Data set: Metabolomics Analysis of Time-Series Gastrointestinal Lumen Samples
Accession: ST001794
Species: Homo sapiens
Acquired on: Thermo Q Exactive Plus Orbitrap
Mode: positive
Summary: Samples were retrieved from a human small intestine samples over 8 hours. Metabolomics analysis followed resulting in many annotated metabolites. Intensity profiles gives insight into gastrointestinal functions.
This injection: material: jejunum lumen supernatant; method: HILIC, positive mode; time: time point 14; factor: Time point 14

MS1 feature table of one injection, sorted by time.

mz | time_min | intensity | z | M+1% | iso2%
675.8640 | 9.81 | 4.2e5 | 2 | 78 | -
360.1511 | 9.82 | 1.4e6 | 1 | 14 | -
343.1246 | 9.82 | 4.7e5 | 1 | 8 | -
388.1825 | 9.82 | 4.3e5 | - | - | -
400.2314 | 9.82 | 3.0e5 | - | - | -
118.0654 | 9.83 | 2.4e6 | - | - | -
365.1065 | 9.83 | 1.6e6 | 1 | 14 | -
214.1455 | 9.83 | 5.3e5 | - | - | -
139.9883 | 9.84 | 5.8e5 | - | - | -
143.9594 | 9.84 | 5.4e5 | - | - | -
116.9722 | 9.84 | 2.7e5 | - | - | -
184.9862 | 9.85 | 1.5e6 | 1 | 5 | 41
232.1412 | 9.85 | 1.1e6 | 1 | 11 | -
77.0388 | 9.85 | 1.5e6 | - | - | -
140.9963 | 9.85 | 3.2e5 | - | - | -
294.1491 | 9.87 | 8.0e5 | 1 | 12 | -
83.0606 | 9.87 | 6.0e5 | - | - | -
77.0387 | 9.88 | 1.7e6 | - | - | -
293.1718 | 9.88 | 4.1e5 | - | - | -
97.0287 | 9.88 | 2.9e5 | - | - | -
360.1349 | 9.88 | 2.9e5 | - | - | -
85.0286 | 9.88 | 5.0e5 | - | - | -
304.1626 | 9.88 | 4.3e5 | - | - | -
127.0393 | 9.88 | 3.9e5 | - | - | -
712.2889 | 9.88 | 3.5e5 | 1 | 30 | -
277.1404 | 9.88 | 3.4e5 | - | - | -
342.1411 | 9.88 | 3.1e5 | - | - | -
76.5773 | 9.88 | 3.0e5 | - | - | -
102.1280 | 9.89 | 1.8e6 | - | - | -
270.1205 | 9.90 | 7.7e5 | 1 | 9 | -
122.0968 | 9.90 | 7.4e5 | - | - | -
461.2731 | 9.90 | 4.4e5 | - | - | -
90.0917 | 9.91 | 2.1e6 | - | - | -
111.0920 | 9.91 | 2.0e6 | - | - | -
204.1349 | 9.91 | 7.7e5 | 1 | 10 | -
415.2313 | 9.91 | 3.1e5 | - | - | -
704.3743 | 9.91 | 2.6e5 | 2 | 46 | -
335.0748 | 9.92 | 6.7e5 | - | - | -
276.1565 | 9.92 | 4.9e5 | - | - | -
527.1598 | 9.93 | 3.7e5 | - | - | -
303.1787 | 9.93 | 2.8e5 | - | - | -
118.0866 | 9.94 | 2.3e6 | - | - | -
118.0654 | 9.94 | 2.3e6 | - | - | -
275.1722 | 9.94 | 6.4e5 | 1 | 11 | -
251.1608 | 9.94 | 5.9e5 | 1 | 11 | -
90.0916 | 9.95 | 2.1e6 | - | - | -
262.1519 | 9.95 | 1.4e6 | 1 | 10 | -
327.1421 | 9.95 | 7.0e5 | 1 | 10 | -
214.0318 | 9.96 | 6.8e5 | 1 | 11 | -
234.1454 | 9.97 | 1.2e6 | 1 | 7 | -
337.1727 | 9.97 | 4.6e5 | - | - | -
406.2195 | 9.97 | 2.3e6 | 1 | 20 | 2
75.1000 | 9.97 | 1.1e6 | - | - | -
685.2608 | 9.97 | 4.1e5 | 1 | 33 | -
85.0286 | 9.97 | 3.7e5 | - | - | -
97.0287 | 9.97 | 2.9e5 | - | - | -
427.1948 | 9.98 | 3.3e5 | - | - | -
325.1139 | 9.98 | 2.5e5 | - | - | -
362.2129 | 9.98 | 2.4e5 | 2 | 58 | -
298.1882 | 9.98 | 2.4e5 | - | - | -
100.1123 | 9.99 | 5.6e5 | 1 | 7 | -
290.1467 | 9.99 | 3.8e5 | - | - | -
262.1407 | 10.00 | 2.4e5 | - | - | -
102.1280 | 10.01 | 1.9e6 | - | - | -
261.1565 | 10.01 | 1.5e6 | 1 | 12 | -
289.1627 | 10.01 | 6.5e5 | 1 | 14 | -
214.0291 | 10.01 | 3.3e5 | - | - | -
362.2035 | 10.01 | 2.7e5 | - | - | -
851.2665 | 10.01 | 1.3e6 | 1 | 29 | 10
245.0571 | 10.01 | 5.6e5 | - | - | -
241.0317 | 10.02 | 8.2e5 | - | - | -
331.1486 | 10.04 | 3.7e5 | 1 | 10 | -
381.2254 | 10.04 | 3.4e5 | - | - | -
102.1280 | 10.04 | 1.8e6 | - | - | -
84.9599 | 10.04 | 2.6e5 | - | - | -
90.0916 | 10.05 | 2.4e6 | - | - | -
139.1234 | 10.05 | 1.3e6 | - | - | -
118.0654 | 10.06 | 2.1e6 | - | - | -
846.3113 | 10.06 | 6.8e5 | 1 | 29 | -
198.0769 | 10.06 | 2.4e5 | - | - | -
400.1611 | 10.06 | 2.4e5 | - | - | -
374.1304 | 10.07 | 3.0e5 | - | - | -
75.1000 | 10.08 | 1.1e6 | - | - | -
163.1333 | 10.08 | 9.3e5 | - | - | -
684.2578 | 10.08 | 5.4e5 | 1 | 35 | -
291.1562 | 10.08 | 2.9e5 | - | - | -
97.0287 | 10.10 | 2.4e5 | - | - | -
122.0968 | 10.11 | 7.2e5 | - | - | -
82.0140 | 10.11 | 4.7e5 | 1 | 10 | -
94.0453 | 10.11 | 3.3e5 | - | - | -
192.0626 | 10.11 | 2.9e5 | - | - | -
123.0407 | 10.11 | 2.5e5 | - | - | -
152.0364 | 10.12 | 1.8e6 | 1 | 10 | 7
111.0098 | 10.12 | 1.6e6 | 1 | 7 | 3
169.0463 | 10.12 | 1.5e6 | 1 | 11 | 14
129.0204 | 10.12 | 1.2e6 | - | - | -
265.0165 | 10.12 | 1.1e6 | 1 | 27 | 26
242.0004 | 10.12 | 7.3e5 | - | - | -
82.5373 | 10.12 | 6.6e5 | - | - | -
114.0040 | 10.12 | 2.7e5 | - | - | -
155.0305 | 10.12 | 2.6e5 | - | - | -
102.1280 | 10.13 | 1.7e6 | - | - | -
77.0387 | 10.13 | 1.6e6 | - | - | -
146.0303 | 10.13 | 6.2e5 | 1 | 13 | 18
223.9895 | 10.13 | 2.9e5 | - | - | -
391.7307 | 10.14 | 3.2e5 | 2 | 38 | -
342.1404 | 10.16 | 2.5e5 | - | - | -
118.0657 | 10.19 | 1.5e6 | - | - | -
214.0303 | 10.19 | 5.7e5 | - | - | -
100.1123 | 10.19 | 5.1e5 | - | - | -
60.0448 | 10.21 | 7.5e5 | - | - | -
88.1123 | 10.22 | 6.2e5 | - | - | -
77.0387 | 10.23 | 1.8e6 | - | - | -
122.0968 | 10.23 | 7.5e5 | - | - | -
95.0494 | 10.24 | 6.8e5 | - | - | -
522.2045 | 10.24 | 3.5e5 | - | - | -
111.0920 | 10.24 | 2.0e6 | - | - | -
527.1599 | 10.24 | 6.3e5 | 1 | 21 | -
118.0654 | 10.25 | 2.4e6 | - | - | -
75.1000 | 10.26 | 9.8e5 | - | - | -
60.0448 | 10.26 | 8.0e5 | - | - | -
88.1123 | 10.28 | 5.9e5 | - | - | -
175.1195 | 10.28 | 2.7e5 | - | - | -
471.2198 | 10.30 | 2.0e6 | 1 | 18 | 4
128.0196 | 10.31 | 1.1e6 | - | - | -
493.2027 | 10.31 | 3.1e5 | 1 | 21 | -
111.0920 | 10.31 | 1.7e6 | - | - | -
214.0342 | 10.32 | 7.0e5 | - | - | -
115.1233 | 10.32 | 6.7e5 | 1 | 5 | -
77.0387 | 10.33 | 1.8e6 | - | - | -
75.1000 | 10.35 | 1.1e6 | - | - | -
122.0967 | 10.35 | 7.8e5 | - | - | -
102.1280 | 10.35 | 1.9e6 | - | - | -
118.0654 | 10.36 | 2.1e6 | - | - | -
84.9599 | 10.36 | 6.5e5 | - | - | -
214.1513 | 10.36 | 3.6e5 | - | - | -
118.0866 | 10.39 | 2.4e6 | - | - | -
102.1281 | 10.39 | 1.7e6 | - | - | -
139.1234 | 10.39 | 1.2e6 | - | - | -
115.1233 | 10.39 | 6.8e5 | - | - | -
111.0920 | 10.40 | 1.7e6 | - | - | -
84.9599 | 10.40 | 9.2e5 | - | - | -
102.1280 | 10.40 | 1.9e6 | - | - | -
214.1445 | 10.42 | 5.5e5 | - | - | -
122.0968 | 10.45 | 6.8e5 | - | - | -
214.0302 | 10.45 | 5.9e5 | - | - | -
95.0494 | 10.46 | 6.8e5 | - | - | -
139.1234 | 10.47 | 1.1e6 | - | - | -
214.1480 | 10.47 | 7.2e5 | - | - | -
101.0793 | 10.47 | 4.9e5 | - | - | -
118.0865 | 10.48 | 2.4e6 | - | - | -
167.0133 | 10.48 | 1.9e6 | 1 | 7 | -
143.9972 | 10.49 | 1.1e6 | - | - | -
60.0448 | 10.49 | 8.1e5 | - | - | -
214.9178 | 10.49 | 3.6e5 | - | - | -
255.9452 | 10.49 | 2.6e5 | - | - | -
185.0241 | 10.49 | 2.4e5 | - | - | -
88.1123 | 10.52 | 6.4e5 | - | - | -
114.0917 | 10.53 | 5.7e5 | - | - | -
118.0654 | 10.54 | 2.2e6 | - | - | -
214.1511 | 10.54 | 4.2e5 | - | - | -
214.0315 | 10.54 | 7.0e5 | - | - | -
122.0968 | 10.55 | 7.2e5 | - | - | -
214.1447 | 10.55 | 5.1e5 | - | - | -
100.1123 | 10.56 | 4.4e5 | - | - | -
77.0387 | 10.58 | 2.0e6 | - | - | -
122.0968 | 10.59 | 6.9e5 | - | - | -
60.0448 | 10.61 | 6.9e5 | - | - | -
102.1280 | 10.61 | 1.9e6 | - | - | -
214.1094 | 10.61 | 3.1e5 | - | - | -
214.1514 | 10.61 | 2.8e5 | - | - | -
116.1073 | 10.62 | 6.6e5 | - | - | -
60.0447 | 10.64 | 8.8e5 | 1 | 5 | -
141.9590 | 10.65 | 1.3e6 | - | - | -
75.1002 | 10.65 | 1.1e6 | - | - | -
77.0387 | 10.67 | 2.1e6 | - | - | -
100.1123 | 10.68 | 4.2e5 | - | - | -
60.0448 | 10.69 | 7.8e5 | - | - | -
118.0654 | 10.69 | 1.9e6 | - | - | -
111.0920 | 10.70 | 1.6e6 | - | - | -
139.1234 | 10.70 | 1.1e6 | - | - | -
214.1506 | 10.70 | 4.1e5 | - | - | -
115.1233 | 10.72 | 5.8e5 | - | - | -
102.1280 | 10.72 | 1.7e6 | - | - | -
60.0448 | 10.73 | 8.1e5 | - | - | -
61.0400 | 10.75 | 3.8e5 | - | - | -
113.9640 | 10.78 | 3.2e5 | - | - | -
214.0303 | 10.80 | 5.6e5 | - | - | -
118.0654 | 10.82 | 2.1e6 | - | - | -
116.1073 | 10.82 | 6.8e5 | - | - | -
102.1280 | 10.85 | 1.8e6 | - | - | -
118.0655 | 10.89 | 1.8e6 | - | - | -
111.0920 | 10.89 | 1.5e6 | - | - | -
102.1280 | 10.89 | 1.9e6 | - | - | -
214.0999 | 10.89 | 1.1e6 | - | - | -
118.0655 | 10.90 | 2.1e6 | - | - | -
122.0968 | 10.90 | 7.0e5 | - | - | -
77.0387 | 10.92 | 2.0e6 | 1 | 8 | -
102.1280 | 10.92 | 1.8e6 | - | - | -
214.0321 | 10.92 | 7.8e5 | 1 | 11 | -
214.1450 | 10.92 | 6.5e5 | - | - | -
141.9590 | 10.93 | 1.4e6 | - | - | -
163.1333 | 10.93 | 1.0e6 | - | - | -
84.9600 | 10.94 | 2.5e6 | - | - | -
139.1234 | 10.94 | 1.0e6 | - | - | -
214.1505 | 10.94 | 5.9e5 | - | - | -
97.9690 | 10.95 | 2.5e5 | - | - | -
84.9599 | 10.98 | 2.3e6 | - | - | -
77.0387 | 10.98 | 2.0e6 | - | - | -
214.0347 | 10.98 | 6.9e5 | - | - | -
60.0448 | 11.00 | 8.5e5 | - | - | -
118.0654 | 11.00 | 1.8e6 | - | - | -
163.1333 | 11.00 | 1.0e6 | - | - | -
122.0968 | 11.01 | 6.8e5 | - | - | -
77.0387 | 11.02 | 2.1e6 | - | - | -
111.0920 | 11.02 | 1.4e6 | - | - | -
139.1234 | 11.03 | 9.4e5 | - | - | -
135.1020 | 11.03 | 6.7e5 | - | - | -
60.0448 | 11.04 | 8.2e5 | - | - | -
111.0920 | 11.05 | 1.4e6 | - | - | -
125.9868 | 11.05 | 1.6e6 | - | - | -
141.9590 | 11.05 | 1.5e6 | - | - | -
214.0348 | 11.05 | 6.9e5 | - | - | -
77.0387 | 11.06 | 2.2e6 | - | - | -
118.0654 | 11.08 | 1.8e6 | - | - | -
61.0400 | 11.08 | 4.4e5 | - | - | -
118.0866 | 11.09 | 2.5e6 | - | - | -
84.9599 | 11.09 | 2.2e6 | - | - | -
214.1023 | 11.09 | 1.3e6 | 1 | 10 | -
214.1477 | 11.09 | 7.4e5 | 1 | 11 | -
102.1280 | 11.10 | 1.8e6 | - | - | -
214.1509 | 11.10 | 4.9e5 | 1 | 16 | -
61.0400 | 11.10 | 4.6e5 | - | - | -
139.1234 | 11.11 | 1.0e6 | - | - | -
60.0447 | 11.13 | 8.1e5 | - | - | -
77.0387 | 11.15 | 1.8e6 | - | - | -
125.9866 | 11.15 | 1.6e6 | - | - | -
60.0448 | 11.15 | 9.4e5 | - | - | -
102.1280 | 11.16 | 1.9e6 | - | - | -
114.0917 | 11.16 | 5.8e5 | - | - | -
77.0386 | 11.18 | 2.0e6 | - | - | -
113.9640 | 11.18 | 3.0e5 | - | - | -
74.0981 | 11.20 | 2.4e5 | - | - | -
84.9599 | 11.21 | 2.1e6 | - | - | -
77.0387 | 11.21 | 1.9e6 | - | - | -
141.9590 | 11.21 | 1.5e6 | 1 | 5 | -
83.0606 | 11.22 | 3.5e5 | - | - | -
75.1000 | 11.23 | 9.9e5 | - | - | -
139.1234 | 11.23 | 9.1e5 | - | - | -
214.1503 | 11.23 | 4.8e5 | - | - | -
118.0654 | 11.24 | 2.1e6 | - | - | -
102.1280 | 11.25 | 1.8e6 | - | - | -
74.0977 | 11.25 | 3.4e5 | - | - | -
100.1123 | 11.26 | 4.1e5 | - | - | -
111.0920 | 11.30 | 1.4e6 | - | - | -
139.1234 | 11.30 | 9.5e5 | - | - | -
115.1233 | 11.30 | 6.3e5 | - | - | -
144.9826 | 11.31 | 6.5e5 | - | - | -
84.9599 | 11.32 | 1.9e6 | - | - | -
88.1123 | 11.32 | 7.1e5 | - | - | -
116.1073 | 11.32 | 6.9e5 | - | - | -
102.1280 | 11.33 | 1.7e6 | - | - | -
122.0968 | 11.33 | 5.9e5 | - | - | -
125.9869 | 11.34 | 1.1e6 | - | - | -
214.1446 | 11.34 | 5.2e5 | - | - | -
139.1233 | 11.34 | 9.0e5 | - | - | -
141.9590 | 11.38 | 1.6e6 | - | - | -
102.1280 | 11.39 | 1.8e6 | - | - | -
95.0494 | 11.39 | 9.1e5 | - | - | -
214.0358 | 11.39 | 5.8e5 | - | - | -
122.0968 | 11.39 | 6.5e5 | - | - | -
77.0387 | 11.42 | 2.0e6 | - | - | -
102.1280 | 11.42 | 1.7e6 | - | - | -
84.9599 | 11.43 | 1.6e6 | - | - | -
118.0654 | 11.44 | 1.9e6 | - | - | -
95.0494 | 11.45 | 8.3e5 | - | - | -
60.0448 | 11.46 | 8.2e5 | - | - | -
102.1280 | 11.48 | 1.9e6 | - | - | -
111.0920 | 11.49 | 1.3e6 | - | - | -
139.1234 | 11.51 | 8.9e5 | - | - | -
88.1123 | 11.52 | 6.4e5 | - | - | -
118.0654 | 11.53 | 1.6e6 | - | - | -
60.0447 | 11.53 | 7.9e5 | - | - | -
214.0296 | 11.53 | 4.0e5 | - | - | -
60.0447 | 11.56 | 8.5e5 | - | - | -
158.9617 | 11.56 | 4.3e5 | - | - | -
111.0920 | 11.58 | 1.3e6 | - | - | -
141.9590 | 11.58 | 1.9e6 | - | - | -
102.1280 | 11.58 | 1.8e6 | - | - | -
118.0654 | 11.58 | 1.6e6 | - | - | -
182.9857 | 11.58 | 1.3e6 | - | - | -
75.1000 | 11.58 | 1.2e6 | - | - | -
159.9696 | 11.58 | 6.3e5 | - | - | -
61.0400 | 11.58 | 5.6e5 | - | - | -
214.1504 | 11.61 | 5.5e5 | 1 | 17 | -
60.0448 | 11.63 | 9.1e5 | - | - | -
118.0867 | 11.64 | 2.3e6 | - | - | -
77.0387 | 11.64 | 1.9e6 | - | - | -
214.0325 | 11.64 | 7.6e5 | - | - | -
111.0920 | 11.66 | 1.2e6 | - | - | -
125.9866 | 11.66 | 1.0e6 | - | - | -
61.0400 | 11.67 | 5.5e5 | - | - | -
214.1448 | 11.67 | 5.3e5 | - | - | -
77.0387 | 11.73 | 2.0e6 | - | - | -
144.9826 | 11.73 | 6.6e5 | - | - | -
214.0344 | 11.74 | 7.6e5 | - | - | -
114.0917 | 11.74 | 5.8e5 | - | - | -
113.9640 | 11.74 | 4.4e5 | - | - | -
105.0450 | 11.74 | 2.8e5 | - | - | -
88.1123 | 11.75 | 7.1e5 | - | - | -
259.1483 | 11.76 | 2.0e6 | - | - | -
141.9590 | 11.76 | 2.0e6 | - | - | -
102.1280 | 11.77 | 1.9e6 | - | - | -
115.1233 | 11.77 | 5.8e5 | - | - | -
111.0920 | 11.78 | 1.2e6 | - | - | -
122.0968 | 11.78 | 6.9e5 | - | - | -
214.1476 | 11.79 | 7.7e5 | - | - | -
118.0656 | 11.81 | 1.3e6 | - | - | -
97.9690 | 11.82 | 3.4e5 | - | - | -
111.0920 | 11.82 | 1.3e6 | - | - | -
139.1234 | 11.82 | 9.2e5 | - | - | -
60.0448 | 11.82 | 8.2e5 | 1 | 4 | -
125.9866 | 11.83 | 7.5e5 | 1 | 5 | -
139.1234 | 11.84 | 8.9e5 | - | - | -
122.0968 | 11.84 | 7.1e5 | - | - | -
141.9590 | 11.85 | 1.9e6 | - | - | -
214.1510 | 11.85 | 3.9e5 | - | - | -
88.1123 | 11.88 | 7.9e5 | - | - | -
79.0214 | 11.88 | 6.2e5 | - | - | -
260.1521 | 11.88 | 2.8e5 | - | - | -
118.0656 | 11.88 | 1.7e6 | - | - | -
111.0920 | 11.88 | 1.3e6 | - | - | -
139.1234 | 11.88 | 9.1e5 | - | - | -
134.1179 | 11.89 | 2.4e5 | - | - | -
84.9599 | 11.90 | 1.0e6 | - | - | -
214.0301 | 11.90 | 5.8e5 | - | - | -
102.1280 | 11.90 | 2.0e6 | - | - | -
141.9590 | 11.90 | 1.7e6 | 1 | 6 | -
214.0711 | 11.90 | 3.7e5 | - | - | -
118.0654 | 11.92 | 1.8e6 | - | - | -
60.0447 | 11.93 | 8.4e5 | - | - | -
75.1002 | 11.93 | 1.0e6 | - | - | -
118.0866 | 11.94 | 2.3e6 | - | - | -
139.1234 | 11.94 | 9.6e5 | - | - | -
118.0654 | 11.95 | 2.1e6 | - | - | -
102.1280 | 11.95 | 2.0e6 | - | - | -
125.9866 | 11.97 | 7.3e5 | - | - | -
214.1496 | 11.99 | 6.2e5 | - | - | -
214.0365 | 12.00 | 4.1e5 | - | - | -
118.0866 | 12.00 | 2.3e6 | - | - | -
111.0920 | 12.00 | 1.3e6 | - | - | -
84.9599 | 12.00 | 8.5e5 | - | - | -
77.0387 | 12.01 | 2.0e6 | 1 | 6 | -
115.1233 | 12.01 | 5.9e5 | - | - | -
95.0494 | 12.01 | 7.3e5 | - | - | -
111.0920 | 12.02 | 1.2e6 | - | - | -
214.1438 | 12.03 | 3.7e5 | - | - | -
118.0654 | 12.04 | 2.0e6 | - | - | -
125.9866 | 12.05 | 6.7e5 | - | - | -
214.0304 | 12.05 | 5.6e5 | - | - | -
84.9599 | 12.07 | 8.0e5 | - | - | -
75.1000 | 12.07 | 1.0e6 | - | - | -
118.0865 | 12.08 | 2.1e6 | - | - | -
118.0865 | 12.11 | 2.2e6 | - | - | -
84.9599 | 12.11 | 7.0e5 | - | - | -
111.0920 | 12.13 | 1.4e6 | - | - | -
95.0494 | 12.13 | 6.5e5 | - | - | -
88.1123 | 12.13 | 6.4e5 | - | - | -
118.0865 | 12.14 | 2.2e6 | - | - | -
383.4006 | 12.14 | 6.0e5 | - | - | -
102.1280 | 12.14 | 2.2e6 | - | - | -
214.1442 | 12.15 | 3.7e5 | - | - | -
118.0867 | 12.17 | 2.1e6 | - | - | -
122.0967 | 12.17 | 8.5e5 | - | - | -
214.0348 | 12.20 | 6.9e5 | - | - | -
114.0917 | 12.20 | 6.7e5 | - | - | -
338.3428 | 12.20 | 6.3e5 | 1 | 29 | -
157.1341 | 12.20 | 2.4e5 | - | - | -
111.0920 | 12.20 | 1.3e6 | - | - | -
118.0654 | 12.21 | 2.0e6 | - | - | -
77.0387 | 12.26 | 1.9e6 | - | - | -
118.0655 | 12.28 | 2.2e6 | - | - | -
102.1280 | 12.29 | 2.1e6 | - | - | -
111.0920 | 12.29 | 1.5e6 | - | - | -
88.1123 | 12.29 | 6.8e5 | - | - | -
214.0322 | 12.34 | 7.1e5 | - | - | -
139.1234 | 12.35 | 1.3e6 | - | - | -
143.1547 | 12.35 | 2.5e5 | - | - | -
118.0655 | 12.36 | 2.0e6 | - | - | -
77.0388 | 12.36 | 1.8e6 | - | - | -
83.0606 | 12.37 | 4.5e5 | - | - | -
102.1280 | 12.39 | 2.1e6 | - | - | -
111.0920 | 12.39 | 1.6e6 | - | - | -
122.0968 | 12.39 | 9.1e5 | 1 | 12 | -
60.0448 | 12.39 | 7.8e5 | - | - | -
214.1452 | 12.39 | 6.3e5 | - | - | -
117.1389 | 12.39 | 2.7e5 | - | - | -
77.0387 | 12.40 | 1.8e6 | - | - | -
214.0357 | 12.41 | 5.7e5 | - | - | -
100.1123 | 12.41 | 4.1e5 | - | - | -
